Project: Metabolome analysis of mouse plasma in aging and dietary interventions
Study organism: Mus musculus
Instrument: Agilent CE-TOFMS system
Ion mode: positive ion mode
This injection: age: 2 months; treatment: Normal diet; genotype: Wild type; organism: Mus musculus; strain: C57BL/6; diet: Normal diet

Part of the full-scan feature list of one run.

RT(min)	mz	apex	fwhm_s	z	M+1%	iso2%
3.48	151.090	3.8e3	31	-	-	-
3.50	67.025	3.3e3	4	-	-	-
3.50	83.149	2.9e3	7	-	-	-
3.51	311.254	4.6e3	118	-	-	-
3.53	66.230	8.5e3	9	-	-	-
3.53	162.990	2.6e3	4	-	-	-
3.58	425.213	6.6e3	12	-	-	-
3.59	68.015	3.8e3	6	-	-	-
3.60	107.073	3.9e3	18	-	-	-
3.60	162.995	2.9e3	12	-	-	-
3.61	297.239	2.9e3	11	-	-	-
3.63	65.827	1.1e4	5	-	-	-
3.66	107.069	3.9e3	7	-	-	-
3.68	66.813	3.6e3	4	-	-	-
3.68	385.291	2.5e3	17	-	-	-
3.69	65.864	1.1e4	3	-	-	-
3.70	66.024	8.8e3	11	-	-	-
3.71	66.160	1.2e4	8	-	-	-
3.73	134.997	3.9e3	8	-	-	-
3.76	66.578	4.8e3	6	-	-	-
3.78	425.220	6.8e3	8	-	-	-
3.79	97.202	2.7e3	3	-	-	-
3.80	64.020	4.3e3	13	-	-	-
3.83	135.002	4.6e3	10	-	-	-
3.83	311.260	4.2e3	7	-	-	-
3.84	66.024	8.4e3	5	-	-	-
3.84	66.935	3.2e3	5	-	-	-
3.85	66.380	5.9e3	7	-	-	-
3.86	67.370	2.7e3	7	-	-	-
3.87	97.171	9.9e3	95	-	-	-
3.87	87.043	4.0e3	267	-	-	-
3.87	83.149	3.0e3	15	-	-	-
3.87	67.351	2.5e3	9	-	-	-
3.88	68.018	4.4e3	20	-	-	-
3.91	297.245	2.5e3	15	-	-	-
3.95	134.997	4.5e3	12	-	-	-
3.95	66.681	4.2e3	5	-	-	-
3.95	67.219	3.0e3	5	-	-	-
3.96	219.055	4.2e3	175	-	-	-
3.96	162.991	3.2e3	11	-	-	-
3.96	165.003	3.1e3	24	-	-	-
3.99	93.052	2.6e3	85	-	-	-
4.00	425.213	6.3e3	9	-	-	-
4.00	74.136	2.6e3	7	-	-	-
4.01	117.010	2.6e3	35	-	-	-
4.04	107.069	3.7e3	7	-	-	-
4.05	65.911	9.8e3	6	-	-	-
4.05	64.984	2.5e3	5	-	-	-
4.07	385.291	2.5e3	28	-	-	-
4.08	67.021	3.1e3	5	-	-	-
4.10	297.239	2.8e3	24	-	-	-
4.11	67.342	2.6e3	6	-	-	-
4.13	66.277	7.2e3	6	-	-	-
4.14	83.149	3.0e3	21	-	-	-
4.15	162.991	2.7e3	8	-	-	-
4.18	68.024	4.0e3	4	-	-	-
4.18	183.211	2.6e3	65	-	-	-
4.19	68.999	4.8e3	11	-	-	-
4.21	107.072	4.0e3	15	-	-	-
4.21	66.992	3.2e3	5	-	-	-
4.28	68.072	2.5e3	7	-	-	-
4.29	65.860	1.1e4	4	-	-	-
4.30	183.211	2.7e3	61	-	-	-
4.33	66.230	8.6e3	18	-	-	-
4.34	66.181	1.2e4	5	-	-	-
4.34	97.203	3.5e3	7	-	-	-
4.34	457.353	3.0e3	161	-	-	-
4.34	164.984	2.7e3	11	-	-	-
4.35	66.441	5.5e3	3	-	-	-
4.36	425.213	6.7e3	20	-	-	-
4.36	66.832	3.5e3	7	-	-	-
4.37	66.005	8.5e3	7	-	-	-
4.37	425.220	6.4e3	7	-	-	-
4.38	64.017	4.5e3	128	-	-	-
4.39	135.002	3.6e3	5	-	-	-
4.39	67.238	3.1e3	6	-	-	-
4.40	68.023	3.9e3	7	-	-	-
4.41	65.902	1.0e4	9	-	-	-
4.41	65.949	9.5e3	7	-	-	-
4.41	65.986	8.6e3	7	-	-	-
4.43	67.026	3.2e3	3	-	-	-
4.44	297.245	2.5e3	3	-	-	-
4.45	134.997	4.0e3	22	-	-	-
4.46	64.984	2.5e3	7	-	-	-
4.47	65.841	1.2e4	8	-	-	-
4.47	197.224	2.5e3	9	-	-	-
4.48	66.357	6.2e3	5	-	-	-
4.48	66.389	6.0e3	4	-	-	-
4.48	251.073	3.4e3	378	-	-	-
4.50	66.884	3.4e3	6	-	-	-
4.50	83.149	2.9e3	51	-	-	-
4.51	66.181	1.3e4	6	-	-	-
4.51	66.766	3.9e3	5	-	-	-
4.51	385.291	2.6e3	20	-	-	-
4.51	68.076	2.5e3	9	-	-	-
4.54	297.239	2.9e3	17	-	-	-
4.54	51.105	2.6e3	83	-	-	-
4.56	65.883	1.0e4	5	-	-	-
4.60	66.352	6.5e3	5	-	-	-
4.61	67.002	3.1e3	7	-	-	-
4.64	162.990	3.6e3	16	-	-	-
4.65	74.136	2.5e3	5	-	-	-
4.66	135.002	3.9e3	16	-	-	-
4.66	67.025	3.1e3	8	-	-	-
4.66	165.003	2.8e3	16	-	-	-
4.67	65.986	8.9e3	7	-	-	-
4.67	182.033	3.2e3	73	-	-	-
4.67	117.010	2.6e3	23	-	-	-
4.71	134.996	3.5e3	9	-	-	-
4.71	67.295	2.5e3	6	-	-	-
4.73	425.213	6.9e3	15	-	-	-
4.74	425.220	6.6e3	14	-	-	-
4.76	66.314	7.3e3	9	-	-	-
4.77	66.615	4.4e3	5	-	-	-
4.80	65.949	9.4e3	7	-	-	-
4.83	97.171	5.7e3	26	-	-	-
4.83	68.019	4.2e3	41	-	-	-
4.83	66.813	3.6e3	3	-	-	-
4.84	66.343	6.5e3	9	-	-	-
4.84	97.173	3.7e3	6	-	-	-
4.85	64.980	2.7e3	9	-	-	-
4.86	107.072	3.9e3	13	-	-	-
4.88	162.995	3.0e3	25	-	-	-
4.90	66.775	3.7e3	3	-	-	-
4.90	134.997	3.6e3	5	-	-	-
4.94	66.417	5.8e3	5	-	-	-
4.94	67.002	3.2e3	7	-	-	-
4.94	165.003	2.6e3	6	-	-	-
4.98	66.347	6.3e3	5	-	-	-
4.98	66.653	4.2e3	5	-	-	-
4.99	165.058	3.6e3	205	1	20	-
5.00	66.926	3.1e3	5	-	-	-
5.03	66.460	5.4e3	6	-	-	-
5.04	66.573	4.7e3	4	-	-	-
5.04	135.002	3.8e3	3	-	-	-
5.04	107.069	3.6e3	3	-	-	-
5.04	66.978	3.5e3	6	-	-	-
5.05	66.766	3.8e3	5	-	-	-
5.05	297.239	2.7e3	20	-	-	-
5.08	66.296	7.0e3	4	-	-	-
5.08	97.216	2.5e3	7	-	-	-
5.09	425.213	6.2e3	11	-	-	-
5.13	66.211	9.2e3	4	-	-	-
5.13	87.079	2.8e3	41	-	-	-
5.18	297.245	2.5e3	17	-	-	-
5.21	151.090	4.1e3	153	-	-	-
5.23	66.450	5.5e3	6	-	-	-
5.23	93.052	2.7e3	39	-	-	-
5.25	162.991	2.9e3	12	-	-	-
5.26	107.072	3.8e3	16	-	-	-
5.27	65.920	9.8e3	4	-	-	-
5.31	66.483	5.2e3	9	-	-	-
5.35	425.220	6.6e3	5	-	-	-
5.36	68.019	4.0e3	7	-	-	-
5.37	66.950	3.3e3	4	-	-	-
5.39	311.254	4.7e3	99	-	-	-
5.40	425.213	6.2e3	4	-	-	-
5.40	83.149	2.8e3	6	-	-	-
5.44	65.949	9.4e3	5	-	-	-
5.47	182.033	3.3e3	19	-	-	-
5.47	165.003	2.7e3	5	-	-	-
5.47	51.106	2.5e3	13	-	-	-
5.48	183.211	2.5e3	64	-	-	-
5.53	425.220	6.4e3	9	-	-	-
5.55	74.135	2.6e3	6	-	-	-
5.56	66.676	4.1e3	7	-	-	-
5.58	134.997	4.2e3	35	-	-	-
5.59	83.149	2.8e3	6	-	-	-
5.60	162.991	3.2e3	23	-	-	-
5.61	162.995	3.5e3	35	-	-	-
5.64	67.295	2.7e3	7	-	-	-
5.65	66.549	4.7e3	6	-	-	-
5.65	87.080	2.5e3	11	-	-	-
5.66	66.747	4.0e3	4	-	-	-
5.67	65.902	1.0e4	7	-	-	-
5.67	66.690	4.1e3	6	-	-	-
5.68	66.172	1.3e4	5	-	-	-
5.68	66.230	8.2e3	9	-	-	-
5.68	66.484	5.3e3	5	-	-	-
5.68	197.229	2.6e3	66	-	-	-
5.69	66.211	8.4e3	4	-	-	-
5.69	425.220	6.1e3	13	-	-	-
5.69	165.002	2.6e3	7	-	-	-
5.71	64.984	2.6e3	5	-	-	-
5.74	67.276	2.6e3	6	-	-	-
5.76	385.291	2.5e3	72	-	-	-
5.77	65.874	1.0e4	7	-	-	-
5.77	66.559	4.7e3	4	-	-	-
5.83	97.202	2.6e3	7	-	-	-
5.84	68.023	4.1e3	7	-	-	-
5.85	66.601	4.6e3	4	-	-	-
5.85	83.149	2.8e3	11	-	-	-
5.86	134.997	4.6e3	13	-	-	-
5.86	66.898	3.4e3	5	-	-	-
5.88	425.213	6.4e3	10	-	-	-
5.89	66.253	7.4e3	5	-	-	-
5.91	66.160	1.2e4	12	-	-	-
5.91	182.033	3.5e3	56	-	-	-
5.93	65.869	1.1e4	10	-	-	-
5.93	68.999	5.5e3	113	-	-	-
5.93	116.986	4.9e3	373	-	-	-
5.94	425.219	6.6e3	3	-	-	-
5.94	135.002	4.4e3	11	-	-	-
5.94	93.052	2.5e3	26	-	-	-
5.97	65.836	1.1e4	5	-	-	-
5.97	66.230	8.0e3	11	-	-	-
5.97	155.031	5.9e3	27	-	-	-
5.97	66.404	5.8e3	5	-	-	-
5.97	107.072	4.2e3	38	-	-	-
5.97	51.106	2.7e3	11	-	-	-
5.99	83.149	3.0e3	27	-	-	-
5.99	67.252	2.9e3	5	-	-	-
6.01	425.213	6.2e3	11	-	-	-
6.01	66.959	3.4e3	5	-	-	-
6.05	297.245	2.6e3	51	-	-	-
6.06	64.020	4.3e3	20	-	-	-
6.06	68.018	4.2e3	12	-	-	-
6.07	107.069	4.0e3	5	-	-	-
6.10	66.719	3.9e3	6	-	-	-
6.13	66.024	8.7e3	5	-	-	-
6.14	66.870	3.7e3	9	-	-	-
6.15	65.967	9.0e3	5	-	-	-
6.15	51.106	2.5e3	11	-	-	-
6.18	165.059	3.0e3	18	-	-	-
6.18	68.076	2.8e3	18	-	-	-
6.19	425.220	6.3e3	4	-	-	-
6.19	107.072	3.8e3	7	-	-	-
6.20	197.224	2.6e3	6	-	-	-
6.21	66.898	3.2e3	5	-	-	-
6.23	64.019	3.8e3	11	-	-	-
6.24	117.010	2.6e3	27	-	-	-
6.25	425.213	6.3e3	8	-	-	-
6.26	68.022	4.0e3	18	-	-	-
6.28	65.958	8.9e3	7	-	-	-
6.28	66.870	3.5e3	3	-	-	-
6.29	97.171	5.7e3	69	-	-	-
6.29	68.998	5.0e3	71	-	-	-
6.29	162.996	3.2e3	7	-	-	-
6.33	51.106	2.8e3	62	-	-	-
6.34	65.939	9.6e3	9	-	-	-
6.34	66.206	9.5e3	7	-	-	-
6.34	66.643	4.4e3	6	-	-	-
6.34	152.130	3.7e3	159	-	-	-
6.35	97.212	3.6e3	8	-	-	-
6.37	56.974	1.2e4	5	-	-	-
6.37	659.992	1.2e4	2	-	-	-
6.37	441.190	1.0e4	7	-	-	-
6.37	290.852	9.6e3	3	-	-	-
6.37	79.990	8.7e3	5	-	-	-
6.37	371.255	7.4e3	6	-	-	-
6.37	274.876	4.1e3	4	-	-	-
6.37	473.330	3.0e3	7	-	-	-
6.37	401.269	2.9e3	5	-	-	-
6.37	547.359	2.6e3	7	-	-	-
6.38	106.949	1.2e4	5	-	-	-
6.38	138.032	1.0e4	7	-	-	-
6.38	327.229	8.4e3	6	1	20	-
6.38	190.912	5.7e3	5	-	-	-
6.38	132.992	4.9e3	7	-	-	-
6.38	326.208	4.2e3	7	-	-	-
6.38	283.205	3.8e3	6	-	-	-
6.38	357.240	3.6e3	7	-	-	-
6.38	297.227	3.5e3	7	-	-	-
6.38	503.339	3.3e3	7	1	34	-
6.39	124.923	5.9e3	5	-	-	-
6.40	175.055	4.8e3	7	-	-	-
6.40	313.218	3.5e3	5	-	-	-
6.43	64.016	3.8e3	11	-	-	-
6.46	87.080	2.6e3	45	-	-	-
6.48	65.977	9.2e3	5	-	-	-
6.48	68.019	4.2e3	10	-	-	-
6.49	97.173	3.7e3	4	-	-	-
6.50	66.319	6.6e3	5	-	-	-
6.50	83.149	2.9e3	17	-	-	-
6.51	425.213	5.1e3	5	1	26	-
6.51	66.738	4.0e3	6	-	-	-
6.51	67.025	3.2e3	13	-	-	-
6.53	66.615	4.5e3	5	-	-	-
6.54	66.160	1.3e4	11	-	-	-
6.55	66.253	7.6e3	7	-	-	-
6.55	134.996	3.8e3	7	-	-	-
6.57	66.709	4.0e3	5	-	-	-
6.60	135.001	3.8e3	3	-	-	-
6.61	66.936	3.2e3	5	-	-	-
6.64	66.723	4.1e3	3	-	-	-
6.64	67.318	2.6e3	9	-	-	-
6.65	425.213	6.2e3	9	-	-	-
6.66	182.033	2.8e3	20	-	-	-
6.66	659.993	2.7e3	8	-	-	-
6.66	67.342	2.6e3	5	-	-	-
6.67	66.296	7.0e3	6	-	-	-
6.69	67.204	3.1e3	7	-	-	-
6.69	67.370	2.6e3	6	-	-	-
6.70	66.573	4.6e3	6	-	-	-
6.71	67.025	3.3e3	11	-	-	-
6.71	659.984	2.8e3	7	-	-	-
6.71	457.352	2.8e3	25	-	-	-
6.74	425.219	6.0e3	20	1	24	-
6.74	67.276	2.6e3	3	-	-	-
6.75	107.073	3.7e3	39	-	-	-
6.75	84.077	2.6e3	328	-	-	-
6.77	66.181	1.3e4	13	-	-	-
6.78	66.775	3.9e3	4	-	-	-
6.78	117.010	3.2e3	16	-	-	-
6.78	97.202	2.5e3	11	-	-	-
6.79	162.990	3.1e3	19	-	-	-
6.85	70.065	1.0e4	4	-	-	-
6.85	489.318	4.8e3	5	-	-	-
6.85	419.383	3.0e3	5	-	-	-
6.87	66.390	5.7e3	4	-	-	-
6.89	67.238	2.9e3	10	-	-	-
6.91	66.029	8.7e3	17	-	-	-
6.94	65.986	8.9e3	10	-	-	-
6.94	66.813	3.6e3	7	-	-	-
6.97	355.281	5.4e3	35	-	-	-
6.97	59.050	2.7e3	101	-	-	-
6.98	93.052	2.8e3	11	-	-	-
6.99	66.437	5.5e3	9	-	-	-
7.03	165.004	2.5e3	5	-	-	-
7.06	162.991	3.1e3	13	-	-	-
7.06	67.219	3.1e3	5	-	-	-
7.09	64.018	3.9e3	39	-	-	-
7.09	162.996	2.7e3	8	-	-	-
7.10	66.516	5.2e3	5	-	-	-
7.10	134.997	3.9e3	23	-	-	-
7.10	182.033	2.9e3	13	-	-	-
7.10	385.291	2.6e3	21	-	-	-
7.11	66.219	9.2e3	5	-	-	-
7.13	377.330	3.3e3	63	-	-	-
7.14	66.719	4.0e3	8	-	-	-
7.16	316.287	3.2e3	99	-	-	-
7.17	67.002	3.4e3	7	-	-	-
7.17	83.149	2.8e3	3	-	-	-
7.18	288.254	6.9e3	98	1	26	-
7.19	425.219	6.1e3	11	-	-	-
7.19	68.074	2.5e3	8	-	-	-
7.20	87.087	5.6e3	18	-	-	-
7.20	67.332	2.6e3	7	-	-	-
7.20	164.991	2.6e3	9	-	-	-
7.23	152.130	3.1e3	97	-	-	-
7.24	66.794	3.8e3	4	-	-	-
7.26	66.249	7.9e3	4	-	-	-
7.26	134.997	3.9e3	8	-	-	-
7.26	117.010	2.7e3	9	-	-	-
7.27	93.051	2.7e3	30	-	-	-
7.27	117.007	2.6e3	9	-	-	-
7.28	66.554	5.0e3	5	-	-	-
7.29	64.020	4.0e3	23	-	-	-
7.30	65.808	1.2e4	5	-	-	-
7.31	297.239	2.8e3	19	-	-	-
7.31	162.995	2.7e3	11	-	-	-
7.33	251.073	3.3e3	98	-	-	-
7.33	165.058	3.2e3	81	-	-	-
7.34	66.465	5.5e3	5	-	-	-
7.35	68.021	4.1e3	14	-	-	-
7.35	67.181	3.1e3	5	-	-	-
7.35	83.149	2.8e3	12	-	-	-
7.37	355.281	5.6e3	23	-	-	-
7.38	135.002	3.6e3	12	-	-	-
7.39	66.278	7.6e3	6	-	-	-
7.39	66.662	4.2e3	5	-	-	-
7.44	133.035	6.4e3	99	-	-	-
7.44	425.213	6.3e3	20	-	-	-
7.44	385.291	2.9e3	37	-	-	-
7.46	622.029	1.3e4	99	-	-	-
7.46	65.921	9.7e3	5	-	-	-
7.46	66.917	3.3e3	3	-	-	-
7.48	66.024	8.7e3	9	-	-	-
7.49	107.073	3.9e3	33	-	-	-
7.53	182.033	2.9e3	18	-	-	-
7.55	66.803	3.8e3	5	-	-	-
7.56	68.076	2.6e3	11	-	-	-
7.57	135.002	4.2e3	9	-	-	-
7.58	162.991	3.7e3	33	-	-	-
7.58	66.997	3.1e3	3	-	-	-
7.58	67.026	3.1e3	4	-	-	-
7.58	83.149	2.7e3	5	-	-	-
7.61	117.092	9.8e3	99	-	-	-
7.61	66.029	8.5e3	7	-	-	-
7.61	66.690	4.3e3	9	-	-	-
7.61	377.330	3.4e3	34	-	-	-
7.61	66.973	3.1e3	7	-	-	-
7.63	66.328	6.9e3	4	-	-	-
7.65	66.714	4.0e3	7	-	-	-
7.65	64.984	2.7e3	5	-	-	-
7.66	65.977	9.0e3	4	-	-	-
7.66	162.995	3.2e3	7	-	-	-
7.67	425.220	6.6e3	29	-	-	-
7.68	67.021	3.3e3	5	-	-	-
7.68	67.256	2.9e3	5	-	-	-
7.68	165.003	2.7e3	11	-	-	-
7.68	182.038	2.5e3	7	-	-	-
7.70	68.022	4.0e3	11	-	-	-
7.74	66.719	3.9e3	4	-	-	-
7.75	107.069	3.8e3	4	-	-	-
7.76	66.248	8.0e3	5	-	-	-
7.79	66.005	9.1e3	5	-	-	-
7.80	182.033	2.8e3	24	-	-	-
7.81	205.196	7.9e3	98	-	-	-
7.84	66.512	5.3e3	5	-	-	-
